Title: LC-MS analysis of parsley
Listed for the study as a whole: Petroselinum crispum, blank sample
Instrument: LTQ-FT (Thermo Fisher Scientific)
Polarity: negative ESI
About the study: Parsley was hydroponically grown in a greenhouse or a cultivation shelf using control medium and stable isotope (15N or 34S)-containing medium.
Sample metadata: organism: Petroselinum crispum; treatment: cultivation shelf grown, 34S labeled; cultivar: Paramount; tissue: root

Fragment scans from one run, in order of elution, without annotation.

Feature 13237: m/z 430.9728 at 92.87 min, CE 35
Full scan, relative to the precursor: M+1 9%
#Mass, norm. int.
168.984, 1.000
257.229, 0.121
269.019, 0.486
281.117, 0.973
339.393, 0.162
383.170, 0.174
386.467, 0.253
411.200, 0.236
413.437, 0.350
414.346, 0.125

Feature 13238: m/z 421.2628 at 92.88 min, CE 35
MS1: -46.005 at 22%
#Mass, norm. int.
224.273, 0.067
264.101, 0.061
325.199, 0.092
353.131, 0.220
359.216, 0.071
374.942, 0.223
377.326, 0.210
393.067, 0.107
403.363, 1.000
405.113, 0.075

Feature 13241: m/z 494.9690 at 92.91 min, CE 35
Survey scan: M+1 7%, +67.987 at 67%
#Mass, norm. int.
431.058, 1.000

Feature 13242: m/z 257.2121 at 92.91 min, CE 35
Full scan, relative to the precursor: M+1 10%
#Mass, norm. int.
93.054, 0.097
173.026, 0.333
194.961, 0.091
211.224, 0.872
213.252, 0.401
228.944, 0.120
230.151, 0.101
239.177, 1.000
241.134, 0.233
242.204, 0.140

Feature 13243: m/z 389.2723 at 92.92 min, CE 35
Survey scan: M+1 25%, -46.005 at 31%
#Mass, norm. int.
343.030, 0.039
371.348, 1.000
372.411, 0.136
373.327, 0.104

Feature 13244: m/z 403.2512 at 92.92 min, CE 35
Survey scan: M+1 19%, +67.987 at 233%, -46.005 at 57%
#Mass, norm. int.
153.068, 0.220
285.292, 0.136
339.174, 0.202
356.888, 0.206
359.325, 0.143
375.143, 0.221
384.917, 0.395
386.450, 0.216
387.399, 1.000
396.427, 0.127

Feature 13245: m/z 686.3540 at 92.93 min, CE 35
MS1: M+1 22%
#Mass, norm. int.
279.226, 0.206
280.332, 0.119
408.222, 0.176
441.663, 0.076
444.261, 1.000
640.310, 0.260
642.323, 0.107
650.362, 0.082
668.028, 0.124
668.697, 0.182

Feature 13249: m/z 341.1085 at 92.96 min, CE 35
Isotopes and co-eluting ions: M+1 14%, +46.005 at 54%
#Mass, norm. int.
112.992, 0.235
118.951, 0.207
142.953, 0.255
160.951, 0.374
178.987, 1.000
257.101, 0.273
297.354, 0.299
322.311, 0.387
323.205, 0.966
325.214, 0.353

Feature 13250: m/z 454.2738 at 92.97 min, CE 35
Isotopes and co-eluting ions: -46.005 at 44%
#Mass, norm. int.
408.384, 1.000
436.251, 0.074

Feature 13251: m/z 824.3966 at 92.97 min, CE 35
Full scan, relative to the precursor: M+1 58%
#Mass, norm. int.
486.377, 0.363
566.354, 0.799
576.304, 0.286
630.749, 0.271
726.522, 0.400
744.511, 0.658
777.641, 0.239
780.309, 0.502
788.628, 0.336
806.344, 1.000

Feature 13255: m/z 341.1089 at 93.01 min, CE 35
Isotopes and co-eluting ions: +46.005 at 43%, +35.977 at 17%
#Mass, norm. int.
112.971, 0.164
118.921, 0.141
143.068, 0.158
160.985, 0.100
178.976, 1.000
278.222, 0.068
285.053, 0.083
297.332, 0.166
323.290, 0.498
325.347, 0.151

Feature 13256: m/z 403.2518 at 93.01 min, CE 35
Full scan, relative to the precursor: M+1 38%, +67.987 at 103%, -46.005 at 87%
#Mass, norm. int.
339.356, 0.384
341.356, 0.180
351.277, 0.118
357.226, 0.357
359.199, 0.216
359.837, 0.103
369.209, 0.103
371.134, 0.161
385.322, 1.000
387.449, 0.625

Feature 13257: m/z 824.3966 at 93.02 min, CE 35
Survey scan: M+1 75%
#Mass, norm. int.
512.365, 0.197
522.301, 0.206
548.271, 0.160
566.286, 0.546
600.854, 0.162
726.470, 0.432
744.451, 0.499
762.607, 0.177
780.344, 0.422
806.240, 1.000

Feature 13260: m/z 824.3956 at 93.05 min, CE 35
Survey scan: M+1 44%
#Mass, norm. int.
468.301, 0.259
548.339, 0.248
566.424, 0.414
726.473, 0.293
744.718, 0.373
762.395, 0.323
780.289, 0.361
788.567, 0.517
805.726, 0.390
806.425, 1.000

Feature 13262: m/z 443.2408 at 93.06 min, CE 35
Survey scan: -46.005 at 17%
#Mass, norm. int.
261.228, 0.190
330.346, 0.149
371.243, 0.169
387.460, 1.000
388.479, 0.179
389.395, 0.581
396.846, 0.181
399.388, 0.415
424.420, 0.136
425.287, 0.570

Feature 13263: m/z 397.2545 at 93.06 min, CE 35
#Mass, norm. int.
227.972, 0.116
311.147, 0.187
335.167, 0.324
337.369, 0.112
343.254, 1.000
350.973, 0.417
353.382, 0.592
369.167, 0.188
379.131, 0.708
380.009, 0.451

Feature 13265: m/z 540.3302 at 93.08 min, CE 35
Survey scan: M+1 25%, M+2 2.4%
#Mass, norm. int.
480.389, 1.000

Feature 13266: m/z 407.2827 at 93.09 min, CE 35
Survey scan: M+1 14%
#Mass, norm. int.
329.351, 0.027
343.391, 0.101
389.323, 1.000

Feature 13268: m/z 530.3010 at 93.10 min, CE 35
#Mass, norm. int.
256.259, 0.068
355.955, 0.074
455.653, 0.058
479.818, 0.156
480.460, 1.000
485.979, 0.091
494.157, 0.094
510.409, 0.064
511.735, 0.126
512.525, 0.144

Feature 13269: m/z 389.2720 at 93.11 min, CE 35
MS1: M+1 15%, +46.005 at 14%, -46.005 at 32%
#Mass, norm. int.
343.104, 0.021
371.341, 1.000
372.346, 0.157
373.350, 0.132

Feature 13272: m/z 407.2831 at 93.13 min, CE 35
#Mass, norm. int.
329.342, 0.028
343.418, 0.067
389.348, 1.000

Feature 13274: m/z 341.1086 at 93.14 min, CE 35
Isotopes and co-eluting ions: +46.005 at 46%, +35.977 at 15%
#Mass, norm. int.
100.867, 0.131
118.954, 0.302
143.144, 0.162
160.867, 0.123
179.021, 1.000
198.038, 0.134
284.996, 0.162
297.251, 0.348
322.359, 0.462
323.280, 0.953

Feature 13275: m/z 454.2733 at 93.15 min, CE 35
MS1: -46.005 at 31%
#Mass, norm. int.
407.291, 0.068
408.358, 1.000
436.203, 0.047

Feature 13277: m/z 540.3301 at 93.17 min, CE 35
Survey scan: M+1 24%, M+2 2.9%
#Mass, norm. int.
480.384, 1.000

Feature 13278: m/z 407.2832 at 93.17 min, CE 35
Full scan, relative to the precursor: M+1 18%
#Mass, norm. int.
389.370, 1.000

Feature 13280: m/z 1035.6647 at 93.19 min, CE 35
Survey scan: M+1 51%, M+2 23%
#Mass, norm. int.
527.288, 0.406
748.099, 0.659
792.893, 0.737
885.794, 0.947
916.963, 1.000
974.847, 0.387
1017.726, 0.438

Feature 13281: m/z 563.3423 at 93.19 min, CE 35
#Mass, norm. int.
269.156, 1.000
270.102, 0.087
281.339, 0.044
311.148, 0.036
391.378, 0.030
431.243, 0.192
442.921, 0.035
517.209, 0.168
519.442, 0.023
545.550, 0.063

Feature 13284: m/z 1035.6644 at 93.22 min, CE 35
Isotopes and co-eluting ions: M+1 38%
#Mass, norm. int.
419.396, 1.000
704.941, 0.696
1016.798, 0.356

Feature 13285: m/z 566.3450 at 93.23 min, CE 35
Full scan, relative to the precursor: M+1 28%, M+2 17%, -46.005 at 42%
#Mass, norm. int.
355.057, 0.032
476.905, 0.023
506.467, 1.000
520.395, 0.039
522.153, 0.030
522.777, 0.054
546.670, 0.029
547.613, 0.040
548.350, 0.028
551.487, 0.025

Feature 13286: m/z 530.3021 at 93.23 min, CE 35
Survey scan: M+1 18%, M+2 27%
#Mass, norm. int.
168.966, 0.028
347.101, 0.032
388.257, 0.033
479.794, 0.120
480.535, 1.000
486.578, 0.047
487.283, 0.035
494.216, 0.070
503.313, 0.035
512.117, 0.168
